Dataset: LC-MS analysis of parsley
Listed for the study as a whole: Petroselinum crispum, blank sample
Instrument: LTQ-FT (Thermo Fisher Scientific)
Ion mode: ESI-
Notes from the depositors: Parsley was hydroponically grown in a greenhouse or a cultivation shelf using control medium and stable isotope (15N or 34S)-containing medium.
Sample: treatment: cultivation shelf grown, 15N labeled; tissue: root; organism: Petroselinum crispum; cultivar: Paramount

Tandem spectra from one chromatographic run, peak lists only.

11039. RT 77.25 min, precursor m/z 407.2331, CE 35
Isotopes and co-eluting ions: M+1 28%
313.3363	9
329.2775	4
331.2748	3
343.3835	4
357.3526	27
361.3780	6
375.3872	5
389.3084	100

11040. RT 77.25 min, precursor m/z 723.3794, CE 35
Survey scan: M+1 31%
233.1754	8
352.2381	5
366.1086	13
367.2825	34
381.1138	4
399.3201	5
411.2315	16
455.5433	4
481.3951	6
486.1865	4
527.9750	5
539.2615	5
589.1249	28
656.2376	4
678.2173	84
679.2523	100
681.2693	17
716.6046	7

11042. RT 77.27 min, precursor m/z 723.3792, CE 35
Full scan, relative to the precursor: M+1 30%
397.2816	13
415.1907	2
677.3187	100

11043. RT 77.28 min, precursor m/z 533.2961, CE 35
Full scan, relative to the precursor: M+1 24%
160.9424	2
235.0039	3
252.2626	28
253.0946	8
254.1968	5
454.5417	3
487.0117	10
488.1558	100
496.4510	5
498.2403	15
516.5505	5

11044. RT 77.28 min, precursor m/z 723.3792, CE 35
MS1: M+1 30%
307.8965	16
309.0692	6
322.2108	14
366.2942	7
367.2925	20
381.2740	24
397.3884	7
399.0801	8
411.0303	19
589.1931	15
615.3179	5
630.5813	9
678.3203	100
679.2372	94
681.2719	26
689.4083	7
695.1610	4
707.5197	9

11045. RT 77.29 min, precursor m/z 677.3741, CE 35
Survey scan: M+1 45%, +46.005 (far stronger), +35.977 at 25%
235.0588	7
305.1982	7
397.2292	100
415.2455	32

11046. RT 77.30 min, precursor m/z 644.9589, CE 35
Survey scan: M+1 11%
581.0969	100
598.5994	3

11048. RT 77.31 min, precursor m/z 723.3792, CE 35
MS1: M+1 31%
397.2419	10
677.2895	100

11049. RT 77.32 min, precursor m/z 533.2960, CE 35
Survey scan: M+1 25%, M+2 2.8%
235.0800	2
251.2101	41
252.1848	55
253.0873	12
254.0411	5
413.0398	2
488.3151	100
496.2602	7
497.1003	2
498.2989	9
516.1445	3

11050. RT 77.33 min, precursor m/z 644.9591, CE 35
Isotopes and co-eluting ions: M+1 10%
581.1384	100

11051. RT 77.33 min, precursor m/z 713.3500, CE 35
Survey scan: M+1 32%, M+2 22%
234.9807	5
360.8791	5
369.1766	5
397.2751	100
415.2822	32
459.3657	8
460.2688	3
467.5038	5
504.7033	6
505.4584	31
506.3566	6
519.4750	18
537.2606	54
667.4041	9
669.3797	5
677.1364	46
678.1103	3
694.9781	4

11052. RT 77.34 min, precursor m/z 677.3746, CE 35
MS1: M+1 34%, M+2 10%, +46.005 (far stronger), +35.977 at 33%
235.0482	8
253.1511	8
275.0871	2
305.2162	6
306.2566	5
383.2939	2
397.2568	100
398.2333	84
415.2784	41
416.3834	17
545.1255	4
588.0886	3
632.2488	6
633.2322	6
646.5300	2
647.2543	5
660.7261	4
664.3076	2

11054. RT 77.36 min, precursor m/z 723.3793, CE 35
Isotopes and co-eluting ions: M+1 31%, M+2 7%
397.2215	7
415.3375	3
677.2531	100

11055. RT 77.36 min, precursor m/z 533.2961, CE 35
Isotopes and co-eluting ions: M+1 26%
234.8944	4
251.2526	31
252.2189	41
253.1892	3
254.1527	4
487.2137	10
488.2466	100
496.1545	3
498.3408	3

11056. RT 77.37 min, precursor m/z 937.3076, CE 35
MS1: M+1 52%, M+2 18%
366.1315	5
445.2804	2
447.4713	2
460.5646	4
461.2370	11
609.3900	3
611.3282	5
623.3412	5
625.2365	82
653.2283	13
679.4173	65
697.1699	2
745.3965	13
773.3090	55
798.3250	4
799.3581	7
817.1611	100
893.4835	2

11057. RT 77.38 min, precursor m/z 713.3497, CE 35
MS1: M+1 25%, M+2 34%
279.1704	4
367.0634	6
369.4203	3
384.2383	4
397.2250	100
415.2631	32
459.2786	12
469.4897	4
486.5087	5
505.3484	37
519.1702	6
523.4607	4
537.3458	40
671.3816	3
677.1038	42
695.1551	4
696.8393	4
698.4622	9

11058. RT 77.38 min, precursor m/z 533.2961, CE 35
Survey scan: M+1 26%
192.8733	2
247.0503	5
251.2782	29
253.2367	14
255.1249	5
305.1319	3
357.9962	6
447.2549	3
467.1230	2
482.5180	4
486.9915	9
489.0913	100
491.0092	8
499.4470	5
515.1853	4

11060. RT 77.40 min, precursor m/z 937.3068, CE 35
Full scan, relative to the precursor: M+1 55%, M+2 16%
366.1839	7
461.3088	9
505.0697	3
581.2853	6
609.3964	6
611.3786	5
623.7265	3
625.2711	91
653.2375	14
679.2617	52
697.2054	7
745.2997	14
772.6800	6
773.3459	49
798.3076	8
799.2607	6
817.1804	100
893.5139	3

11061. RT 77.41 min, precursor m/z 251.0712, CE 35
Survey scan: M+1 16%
97.1064	3
160.9867	3
169.2157	5
180.8816	6
193.0728	4
203.1210	3
208.1106	12
211.0076	2
221.0236	2
222.1985	3
223.2007	23
224.0970	4
233.2718	100

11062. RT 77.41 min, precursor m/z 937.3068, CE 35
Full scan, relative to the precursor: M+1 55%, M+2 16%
461.1185	16
462.2382	6
609.4052	6
623.5713	5
624.6965	7
625.3052	58
626.3693	49
653.1912	5
654.1664	13
679.3239	41
680.2426	61
696.8174	5
745.6046	5
773.3122	27
774.3503	52
800.4764	7
817.2032	51
818.3054	100

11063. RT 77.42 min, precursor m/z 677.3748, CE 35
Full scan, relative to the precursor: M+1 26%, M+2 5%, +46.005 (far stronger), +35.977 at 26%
235.2562	4
236.0610	4
287.0529	2
305.1155	6
397.2651	100
398.3107	61
402.2960	2
415.1115	19
416.3531	5
615.0850	4
632.3845	5
636.8834	5
640.4061	5
642.3389	2
650.2450	3
660.0455	4
675.7543	3

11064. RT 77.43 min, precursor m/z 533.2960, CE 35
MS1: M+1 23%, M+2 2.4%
241.0800	9
251.1140	47
252.1807	41
253.2173	28
253.9616	5
267.7252	6
373.2879	6
377.2911	7
451.5051	5
459.1717	5
463.3644	9
467.5222	5
473.9520	4
487.4081	25
489.2925	100
499.2731	19
500.1786	15
517.2619	10

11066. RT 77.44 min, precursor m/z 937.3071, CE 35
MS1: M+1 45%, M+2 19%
366.2739	4
461.0944	7
581.4203	5
609.3018	8
611.3265	6
623.5607	3
625.2527	94
639.3742	3
653.0686	13
679.2969	75
697.1521	8
745.3889	13
772.8192	20
773.4293	45
798.3962	8
799.2466	8
817.1793	100
867.4573	3

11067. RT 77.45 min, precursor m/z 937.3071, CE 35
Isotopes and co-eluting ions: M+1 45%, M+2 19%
461.2147	12
609.2067	5
610.3347	5
623.4598	7
625.2347	90
626.3262	60
653.1181	18
654.1143	10
679.2872	76
680.3155	53
697.2359	5
698.1631	6
745.2715	15
746.3402	13
773.3495	66
774.2914	48
817.1810	100
818.2825	98

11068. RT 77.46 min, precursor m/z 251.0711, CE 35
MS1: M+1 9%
105.9731	3
149.1116	7
161.1622	4
179.0665	5
180.9767	6
182.9861	2
187.1337	2
195.1472	4
206.0049	8
207.0793	52
208.2367	31
210.9067	2
222.2786	12
223.2219	41
233.2642	100
234.0136	2
236.0971	3
246.9292	4

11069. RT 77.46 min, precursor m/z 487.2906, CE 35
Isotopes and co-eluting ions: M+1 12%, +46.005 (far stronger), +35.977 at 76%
251.2535	100
253.1961	11
353.2436	5
367.1611	33
368.1559	8
407.6879	2
449.2181	2
451.2145	3

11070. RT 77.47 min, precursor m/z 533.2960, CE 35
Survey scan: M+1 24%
185.1077	9
229.2775	11
251.1930	55
252.2760	29
253.1725	52
341.3297	6
368.2290	6
373.4156	7
451.3169	7
475.4907	19
487.1443	12
488.8237	100
489.4697	66
491.2979	6
497.4715	8
499.4456	15
517.4962	38
526.7558	9

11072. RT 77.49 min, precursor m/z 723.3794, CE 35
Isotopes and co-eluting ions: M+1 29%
397.2158	8
677.2650	100
678.3582	35
679.4168	2
680.2431	2

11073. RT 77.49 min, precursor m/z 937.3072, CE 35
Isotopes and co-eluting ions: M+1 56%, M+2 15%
461.1736	11
610.4962	10
623.4308	10
624.2036	8
625.2958	100
626.2808	64
653.0886	24
654.2508	12
679.2933	86
680.3704	54
745.3330	18
746.3674	7
773.2167	57
774.2254	53
799.2750	7
800.2977	7
817.2092	98
818.2418	97

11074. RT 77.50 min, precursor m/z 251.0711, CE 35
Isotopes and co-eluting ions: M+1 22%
83.0427	7
109.0410	6
155.0074	6
164.8089	15
175.1873	7
179.2205	18
180.1638	10
183.0753	10
194.0004	11
205.0997	10
206.1401	9
207.0721	80
208.0444	38
209.0836	39
220.1124	5
222.1631	51
223.1637	100
236.0817	13

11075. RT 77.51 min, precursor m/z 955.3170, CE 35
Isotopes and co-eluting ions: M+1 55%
367.2745	4
463.2599	6
487.2408	100
594.4349	2
664.9324	10
799.0289	3
803.4967	8
811.3797	2
815.5400	3
816.5723	10
817.4214	7
818.2956	5
835.1515	17
849.9244	3
885.9868	5
887.1968	3
911.4324	7
937.4590	10

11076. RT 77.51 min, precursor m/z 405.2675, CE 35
341.2935	24
359.2594	100
361.1198	7
387.2917	19

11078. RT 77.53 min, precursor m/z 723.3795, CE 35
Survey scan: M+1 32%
397.2198	5
677.2082	100
678.3902	64
680.2389	5
691.4846	3

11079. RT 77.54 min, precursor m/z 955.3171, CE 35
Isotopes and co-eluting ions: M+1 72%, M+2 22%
308.1832	5
367.2325	4
487.3325	100
503.0003	5
505.3203	7
609.5438	4
665.3284	16
683.7801	6
758.7319	4
785.6929	4
799.2530	7
803.5280	9
817.2934	6
834.3256	5
835.0596	22
888.7799	4
936.8481	10
937.5098	4

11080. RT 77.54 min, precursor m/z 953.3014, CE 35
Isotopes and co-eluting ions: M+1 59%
340.9800	5
487.2781	4
503.1074	22
625.4193	2
665.2031	5
677.1244	7
679.0340	9
771.0225	5
789.3407	8
799.4100	5
801.2471	5
810.9957	2
815.4079	30
817.2610	29
833.2813	100
836.5923	3
894.5418	4
935.4539	10

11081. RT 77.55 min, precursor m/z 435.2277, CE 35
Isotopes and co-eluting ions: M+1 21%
208.8851	2
241.2283	2
275.2920	4
283.1601	4
307.2929	8
341.2830	2
347.2565	2
359.3328	98
373.3028	3
389.3493	4
391.2564	100
403.2872	10
407.3911	5
417.3542	5

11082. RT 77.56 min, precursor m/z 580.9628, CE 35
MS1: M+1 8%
213.1424	28
255.1763	23
256.0991	16
257.1589	62
275.2688	23
280.9302	38
331.0682	31
331.8275	16
381.1632	83
399.2510	13
425.4013	21
430.9474	15
451.4289	34
485.3428	16
503.1157	18
545.9084	11
552.7205	11
563.3000	100

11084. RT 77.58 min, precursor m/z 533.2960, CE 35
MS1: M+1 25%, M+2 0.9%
251.2682	60
253.1175	6
487.1801	100
489.1485	3
496.6517	2
498.3470	3

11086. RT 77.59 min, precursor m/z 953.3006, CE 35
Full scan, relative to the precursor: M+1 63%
433.2858	3
503.3435	44
577.9705	3
623.2859	3
665.3385	6
677.3323	3
679.1657	7
754.2890	3
789.4301	5
799.2905	8
815.3754	45
817.2543	35
833.2439	100
859.4386	3
865.9124	3
900.8069	3
909.5223	5
935.1671	17

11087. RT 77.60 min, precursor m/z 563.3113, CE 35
269.0565	84
270.1864	6
311.1256	3
431.1978	14
443.1661	3
503.3764	100
517.0360	2
545.2197	3

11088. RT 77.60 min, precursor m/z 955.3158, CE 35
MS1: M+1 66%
313.7331	9
368.3926	8
463.2042	15
464.1443	8
487.2158	100
488.2850	96
491.3787	25
666.2675	35
705.4227	33
775.8574	11
804.2558	22
817.8399	7
835.5714	71
836.4180	20
914.4083	13
932.3813	9
937.8546	38
938.6240	42

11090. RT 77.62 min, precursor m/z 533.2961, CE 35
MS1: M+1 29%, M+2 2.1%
235.1693	2
251.1688	56
253.1972	18
419.3355	3
485.8712	2
487.2426	100
497.3371	8
498.2812	10
514.1342	3
515.2794	6

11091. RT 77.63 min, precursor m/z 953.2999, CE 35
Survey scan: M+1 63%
487.3224	10
489.3803	4
503.3113	32
563.1727	4
611.4399	4
625.1366	6
649.0699	4
679.1268	16
789.1799	16
814.7133	12
815.4006	44
817.1100	25
817.8143	5
833.2127	100
859.2509	5
870.9172	5
916.5136	4
935.1227	11

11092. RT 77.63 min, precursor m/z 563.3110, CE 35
269.1304	89
311.0878	3
371.0978	3
372.7090	2
413.3864	3
431.1797	19
443.2450	3
503.3276	100

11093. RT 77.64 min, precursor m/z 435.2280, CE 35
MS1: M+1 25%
241.1073	5
283.1709	4
307.2596	8
359.2911	100
391.2818	84
403.2751	19
407.2388	8
417.3688	6

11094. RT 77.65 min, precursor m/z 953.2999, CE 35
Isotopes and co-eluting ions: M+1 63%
386.3364	7
490.1132	7
503.2660	19
504.2377	21
677.2811	13
678.9597	6
679.8454	7
696.3059	11
815.0137	7
816.1034	53
817.2019	10
818.3480	33
833.1410	72
834.1241	100
834.7486	12
910.4315	11
936.4319	21
940.3489	8

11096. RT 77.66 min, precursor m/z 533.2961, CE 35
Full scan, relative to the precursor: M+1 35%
243.8559	2
244.9978	2
251.2000	64
253.0753	6
257.8784	4
273.0979	2
283.7319	2
300.0567	3
403.4354	4
457.2938	4
470.2513	5
482.4549	3
487.1253	100
496.4146	4
497.1481	11
498.3987	18
515.6663	5
516.4232	4

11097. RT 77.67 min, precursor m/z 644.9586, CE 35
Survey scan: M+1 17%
581.0967	100

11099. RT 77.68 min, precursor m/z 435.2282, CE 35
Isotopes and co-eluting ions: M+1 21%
209.0324	4
241.0513	4
275.2380	3
283.2288	6
307.2619	10
359.3661	100
373.3058	3
385.4392	4
391.2833	91
403.3429	22
407.3731	12
417.3791	7

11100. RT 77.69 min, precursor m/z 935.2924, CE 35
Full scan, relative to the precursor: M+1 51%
623.3774	3
677.2731	5
771.3571	8
787.3599	6
797.3514	100
815.2755	4

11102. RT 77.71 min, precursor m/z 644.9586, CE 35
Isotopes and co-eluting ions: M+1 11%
581.1041	100

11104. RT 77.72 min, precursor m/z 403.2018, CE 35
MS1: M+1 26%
165.0733	13
187.1132	3
189.1765	4
194.2082	3
195.2438	3
203.2222	23
229.2240	5
235.2498	3
248.2147	3
255.1501	9
272.1508	12
273.1317	20
315.3214	12
339.1972	8
341.3003	6
357.2537	11
359.2754	100
385.2720	7

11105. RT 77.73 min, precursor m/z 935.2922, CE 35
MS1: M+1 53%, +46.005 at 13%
623.3152	7
677.2294	12
771.3755	8
787.3958	21
797.4008	100
814.9773	5

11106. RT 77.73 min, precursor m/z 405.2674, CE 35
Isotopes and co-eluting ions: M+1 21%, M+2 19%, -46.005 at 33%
191.0219	5
341.2508	24
359.2450	100
361.2600	10
373.2935	4
387.3170	19

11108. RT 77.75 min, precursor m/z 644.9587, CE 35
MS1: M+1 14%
581.0816	100
598.4036	2

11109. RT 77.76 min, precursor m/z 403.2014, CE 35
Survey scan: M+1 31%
165.0511	12
189.0960	3
195.1194	4
203.2591	20
229.2136	6
235.2575	5
245.2518	4
248.1667	6
255.2189	7
272.1551	15
273.2668	21
315.2827	12
339.2474	11
341.2974	5
357.2025	11
358.7190	20
359.4123	100
385.3229	13

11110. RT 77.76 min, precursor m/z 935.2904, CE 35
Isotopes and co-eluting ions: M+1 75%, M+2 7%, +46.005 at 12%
623.3401	3
677.2471	20
771.2487	13
787.4338	47
797.3794	100
815.1763	3
891.2075	2

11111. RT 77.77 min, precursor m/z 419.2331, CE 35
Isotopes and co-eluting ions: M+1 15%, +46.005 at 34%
209.0835	4
223.1953	2
273.2643	12
375.4024	11
387.3705	100

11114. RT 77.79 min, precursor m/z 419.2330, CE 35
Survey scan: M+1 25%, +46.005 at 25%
273.2886	8
375.3193	6
387.2553	100

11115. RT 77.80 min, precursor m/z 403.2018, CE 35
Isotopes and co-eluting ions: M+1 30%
165.0708	9
187.1150	4
189.1706	4
194.0723	6
195.0360	4
203.1517	17
229.1906	3
235.2860	6
245.2803	4
248.0869	3
255.2812	10
272.1521	9
273.2388	20
275.2591	4
339.3240	10
357.2332	12
359.2733	100
385.2772	8

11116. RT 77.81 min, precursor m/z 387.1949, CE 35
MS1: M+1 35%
112.9137	4
128.9846	62
209.1098	18
257.1318	5
259.0869	4
271.2616	4
273.1505	13
305.3067	4
315.1996	16
325.2591	7
327.3211	4
328.2457	3
341.1608	100
343.2515	32
345.2232	4
359.4217	11
369.3857	25
371.2095	15

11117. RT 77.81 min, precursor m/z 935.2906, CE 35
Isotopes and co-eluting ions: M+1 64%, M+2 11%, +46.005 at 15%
485.1204	3
486.1392	5
591.2829	5
608.3713	6
623.3028	16
624.3867	10
663.9837	4
677.2321	39
678.1982	29
771.2197	21
772.2410	36
787.4349	90
788.4270	100
797.4564	39
798.3952	89
815.2915	7
816.1989	11
854.1004	4

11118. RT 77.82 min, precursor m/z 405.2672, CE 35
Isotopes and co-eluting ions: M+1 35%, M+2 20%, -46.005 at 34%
340.7577	4
343.3671	3
359.2312	100
360.2114	3
361.3069	10
373.0834	4
387.3954	12

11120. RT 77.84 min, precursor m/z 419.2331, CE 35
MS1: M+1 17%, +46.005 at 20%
209.0124	3
273.1544	7
375.2436	4
387.2201	100

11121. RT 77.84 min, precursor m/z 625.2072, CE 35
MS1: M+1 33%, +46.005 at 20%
487.2421	100

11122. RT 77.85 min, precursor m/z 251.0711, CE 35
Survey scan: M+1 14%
109.0782	5
124.1250	2
125.0948	10
149.1926	4
161.0916	5
163.0430	5
169.1834	4
176.1618	3
179.1785	10
194.2085	7
206.1566	3
207.1176	100
208.0348	32
209.2486	18
222.1475	6
223.1821	35
230.8395	5
233.1439	36

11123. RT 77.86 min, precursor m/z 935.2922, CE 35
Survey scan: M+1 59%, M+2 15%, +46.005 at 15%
443.1820	3
485.1664	4
579.3959	5
607.4547	3
608.3969	3
623.1165	3
624.3886	13
677.1957	26
678.2036	53
744.1164	3
771.5902	17
772.3642	15
787.3206	47
788.4180	100
797.3341	14
798.2982	35
807.1769	4
816.0710	8

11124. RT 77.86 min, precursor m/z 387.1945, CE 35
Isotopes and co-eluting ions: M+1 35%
128.9107	73
137.0040	4
154.9546	4
191.1009	5
209.1130	16
257.1711	11
259.1336	4
263.2528	3
273.1645	21
305.3606	13
315.3234	26
325.2776	7
327.2584	4
341.1729	100
343.3274	58
359.2035	6
369.3278	25
371.3643	14

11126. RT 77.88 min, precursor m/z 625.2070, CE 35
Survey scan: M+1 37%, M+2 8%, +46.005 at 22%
487.2509	100

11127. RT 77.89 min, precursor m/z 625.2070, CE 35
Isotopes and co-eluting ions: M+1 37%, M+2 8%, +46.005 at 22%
487.2476	100
488.2611	58

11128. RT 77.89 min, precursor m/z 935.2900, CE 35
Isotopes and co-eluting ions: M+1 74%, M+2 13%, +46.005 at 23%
415.3864	4
459.0236	4
486.4572	3
623.3110	14
624.4332	10
651.3100	5
677.2448	37
678.2976	46
699.7924	4
743.3591	4
771.2326	18
772.2729	20
787.3366	61
788.4074	100
797.3450	7
798.2827	19
815.1512	5
816.2280	9

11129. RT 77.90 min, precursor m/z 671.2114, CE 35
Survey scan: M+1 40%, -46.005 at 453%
302.0792	14
309.3838	24
311.1813	17
389.3129	25
412.3103	37
413.2139	15
461.4881	36
489.3174	23
505.3141	16
551.1760	75
611.1386	20
612.0592	29
615.7042	26
623.0636	21
625.3767	39
626.4295	15
649.8644	100
653.1266	87

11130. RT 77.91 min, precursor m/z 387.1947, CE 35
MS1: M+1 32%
128.9208	79
137.1007	6
181.1063	5
191.1577	5
209.1149	23
247.2020	7
257.1937	14
263.2469	6
273.1422	21
315.3010	27
325.2904	10
327.3711	5
341.2448	100
342.7775	5
343.4009	55
359.3445	17
369.2838	39
370.7212	5

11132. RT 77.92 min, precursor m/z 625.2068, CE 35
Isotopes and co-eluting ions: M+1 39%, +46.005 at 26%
487.2529	100
